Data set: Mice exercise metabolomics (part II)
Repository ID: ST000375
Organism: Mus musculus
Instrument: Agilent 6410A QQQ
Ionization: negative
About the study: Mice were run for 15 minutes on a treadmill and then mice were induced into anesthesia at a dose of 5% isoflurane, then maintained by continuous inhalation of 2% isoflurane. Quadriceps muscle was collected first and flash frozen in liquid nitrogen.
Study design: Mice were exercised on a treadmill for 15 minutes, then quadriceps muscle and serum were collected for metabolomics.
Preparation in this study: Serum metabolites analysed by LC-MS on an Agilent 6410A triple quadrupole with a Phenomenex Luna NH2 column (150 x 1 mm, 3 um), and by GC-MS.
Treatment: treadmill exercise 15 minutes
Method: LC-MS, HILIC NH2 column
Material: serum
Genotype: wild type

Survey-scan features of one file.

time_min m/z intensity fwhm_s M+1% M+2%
13.19 191.987 1.7e3 9 - -
13.20 115.006 3.0e3 8 - -
13.20 287.051 2.7e3 7 - -
13.20 211.973 1.3e3 8 - -
13.20 71.016 1.1e3 7 - -
13.22 303.025 1.6e3 8 - -
13.22 114.021 1.2e3 8 - -
13.24 227.947 1.2e3 9 - -
13.29 301.066 1.3e3 9 - -
13.29 194.907 1.2e3 30 - -
13.29 256.240 1.2e3 8 - -
13.29 124.012 1.1e3 13 - -
13.32 285.104 1.0e3 24 - -
13.34 225.986 1.5e3 9 - -
13.34 285.099 1.2e3 12 - -
13.34 316.081 1.2e3 4 - -
13.35 353.038 3.6e3 7 13 -
13.35 206.002 3.4e3 10 - -
13.35 134.896 2.7e3 30 - -
13.35 221.977 1.9e3 10 - -
13.35 129.036 1.7e3 6 - -
13.35 375.020 1.7e3 7 - -
13.35 337.065 1.6e3 7 - -
13.35 243.957 1.5e3 8 - -
13.35 225.990 1.4e3 12 - -
13.37 369.011 2.3e3 8 - -
13.37 257.935 2.0e3 11 - -
13.37 390.992 1.7e3 7 - -
13.39 241.960 3.3e3 11 - -
13.39 102.058 3.1e3 9 - -
13.39 259.931 1.4e3 8 - -
13.39 186.000 9.9e2 8 - -
13.39 428.030 8.4e2 8 - -
13.40 880.022 8.4e2 28 - -
13.42 487.102 1.3e3 8 - -
13.42 315.892 9.5e2 11 - -
13.44 523.076 1.5e3 9 - -
13.47 232.925 4.0e3 17 - -
13.47 503.275 1.1e3 38 - -
13.47 263.054 8.7e2 18 - -
13.49 261.058 1.8e3 18 - -
13.49 489.284 1.3e3 19 - -
13.49 172.832 8.0e2 9 - -
13.50 274.053 2.0e3 18 - -
13.50 433.297 1.1e3 24 - -
13.52 720.061 1.9e3 11 28 54
13.52 171.140 1.1e3 28 - -
13.52 239.117 8.4e2 26 - -
13.52 488.279 8.2e2 19 - -
13.52 317.096 8.1e2 14 - -
13.54 487.282 1.8e3 11 - -
13.54 345.093 1.6e3 11 - -
13.54 562.041 1.1e3 11 - -
13.54 388.133 9.1e2 19 - -
13.55 736.033 3.6e3 9 25 52
13.55 576.031 2.4e3 9 21 -
13.55 472.254 9.0e2 16 - -
13.55 316.065 8.6e2 8 - -
13.55 208.069 8.4e2 31 - -
13.57 578.015 3.4e3 10 24 -
13.57 339.036 1.6e3 17 - -
13.57 160.064 1.4e3 8 - -
13.57 698.079 1.1e3 12 - -
13.59 263.057 8.8e2 8 - -
13.59 347.095 8.7e2 11 - -
13.60 164.837 8.0e2 12 - -
13.62 220.890 9.5e2 10 - -
13.62 257.822 8.1e2 13 - -
13.64 248.049 1.8e3 7 - -
13.64 250.986 9.0e2 7 - -
13.64 112.900 8.1e2 7 - -
13.64 316.069 8.0e2 5 - -
13.65 470.257 1.4e3 18 - -
13.65 176.047 1.2e3 50 - -
13.65 1040.038 1.1e3 205 - -
13.65 330.084 8.3e2 15 - -
13.67 132.939 1.1e3 20 - -
13.69 60.996 1.1e3 16 - -
13.69 143.113 9.5e2 8 - -
13.72 92.935 9.6e2 8 - -
13.74 59.019 1.8e3 9 - -
13.77 116.967 9.3e2 26 - -
13.80 172.958 3.4e3 12 - -
13.80 208.934 2.0e3 8 - -
13.80 225.100 1.6e3 12 - -
13.80 136.893 1.2e3 9 - -
13.82 232.924 2.2e3 11 - -
13.82 339.035 1.5e3 38 - -
13.82 261.055 1.5e3 9 - -
13.84 325.022 2.1e3 24 - -
13.84 274.055 1.9e3 29 18 -
13.84 624.356 1.1e3 9 - -
13.84 489.274 9.6e2 6 - -
13.85 197.809 3.4e3 24 - -
13.85 160.842 2.1e3 8 - -
13.85 141.018 1.4e3 34 - -
13.85 345.092 1.4e3 28 32 -
13.87 331.110 1.2e3 22 - -
13.87 256.237 1.0e3 14 - -
13.87 208.073 8.6e2 21 - -
13.89 327.017 1.1e3 24 - -
13.89 210.930 9.7e2 20 - -
13.89 515.288 9.0e2 21 - -
13.90 250.983 1.2e3 14 - -
13.92 162.842 2.0e3 44 - -
13.92 160.844 1.9e3 43 - -
13.92 208.937 1.7e3 26 - -
13.94 199.806 2.0e3 38 - -
13.94 487.284 1.5e3 17 - -
13.99 195.813 2.6e3 54 - -
14.00 232.926 2.4e3 53 - -
14.00 134.898 1.8e3 8 - -
14.02 250.979 8.0e2 9 - -
14.04 248.044 1.5e3 15 - -
14.04 1040.038 1.0e3 85 - -
14.04 489.282 8.9e2 22 - -
14.04 806.990 8.6e2 44 - -
14.05 339.039 1.2e3 23 - -
14.07 168.046 2.7e3 14 - -
14.07 285.100 9.3e2 38 - -
14.09 124.009 1.0e3 27 - -
14.09 330.084 9.0e2 45 - -
14.10 695.266 8.7e2 6 - -
14.10 156.913 8.3e2 6 - -
14.12 96.972 8.7e2 16 - -
14.14 192.956 9.0e2 11 - -
14.15 242.082 9.8e2 9 - -
14.17 325.020 1.6e3 10 - -
14.19 197.812 3.0e3 6 - -
14.19 171.142 1.0e3 25 - -
14.19 263.051 9.5e2 33 - -
14.19 136.896 8.8e2 13 - -
14.19 643.318 8.4e2 13 46 -
14.20 276.057 8.1e2 9 - -
14.22 157.126 1.9e3 26 - -
14.22 230.849 1.0e3 13 - -
14.22 395.044 8.9e2 13 - -
14.24 174.883 8.6e2 11 - -
14.24 198.911 8.0e2 34 - -
14.27 248.048 1.4e3 17 - -
14.27 619.320 1.1e3 13 38 -
14.27 124.011 9.6e2 12 - -
14.29 154.945 2.6e3 30 - -
14.29 197.810 2.6e3 58 - -
14.30 157.124 1.9e3 30 - -
14.32 156.917 1.2e3 15 - -
14.32 115.078 9.2e2 32 - -
14.32 212.876 8.6e2 14 - -
14.32 136.935 8.6e2 16 - -
14.34 256.239 1.1e3 87 - -
14.34 210.925 8.5e2 16 - -
14.35 386.724 8.6e2 8 - -
14.35 176.051 8.2e2 9 - -
14.37 345.093 8.4e2 21 - -
14.39 248.813 8.6e2 35 - -
14.42 312.796 1.5e3 7 - -
14.44 325.022 1.5e3 72 - -
14.44 261.056 1.2e3 5 - -
14.44 286.912 8.7e2 7 - -
14.45 339.033 9.3e2 8 - -
14.45 121.030 8.9e2 24 - -
14.47 220.889 2.7e3 57 - -
14.47 193.055 9.8e2 11 - -
14.47 210.924 9.0e2 6 - -
14.49 285.101 8.3e2 16 - -
14.49 206.869 8.0e2 13 - -
14.52 255.079 2.2e3 12 - -
14.52 593.305 1.3e3 8 - -
14.52 293.032 1.1e3 14 - -
14.54 445.056 2.1e3 8 - -
14.55 387.120 2.3e3 12 - -
14.55 448.707 8.4e2 51 - -
14.57 425.076 1.6e3 9 - -
14.59 192.959 1.0e3 26 - -
14.62 60.996 2.5e3 66 - -
14.62 339.037 9.8e2 41 - -
14.62 173.006 8.7e2 10 - -
14.64 306.776 1.0e3 45 - -
14.65 141.019 1.2e3 54 - -
14.67 176.047 1.3e3 114 - -
14.67 78.962 1.2e3 7 - -
14.67 150.951 9.3e2 13 - -
14.69 274.054 1.2e3 30 - -
14.70 108.904 2.0e3 115 - -
14.70 196.928 1.2e3 56 - -
14.72 156.917 1.3e3 53 - -
14.72 112.899 1.2e3 80 - -
14.72 171.140 9.7e2 32 - -
14.72 94.983 9.6e2 40 - -
14.72 288.809 9.3e2 52 - -
14.74 366.762 1.2e3 52 - -
14.74 208.073 8.4e2 19 - -
14.75 132.940 3.3e3 119 - -
14.75 188.905 1.8e3 79 - -
14.75 374.775 1.1e3 41 - -
14.77 228.850 1.9e3 32 - -
14.77 304.781 1.5e3 57 - -
14.77 386.730 1.2e3 27 - -
14.79 138.943 2.0e3 72 - -
14.79 292.830 1.7e3 50 - -
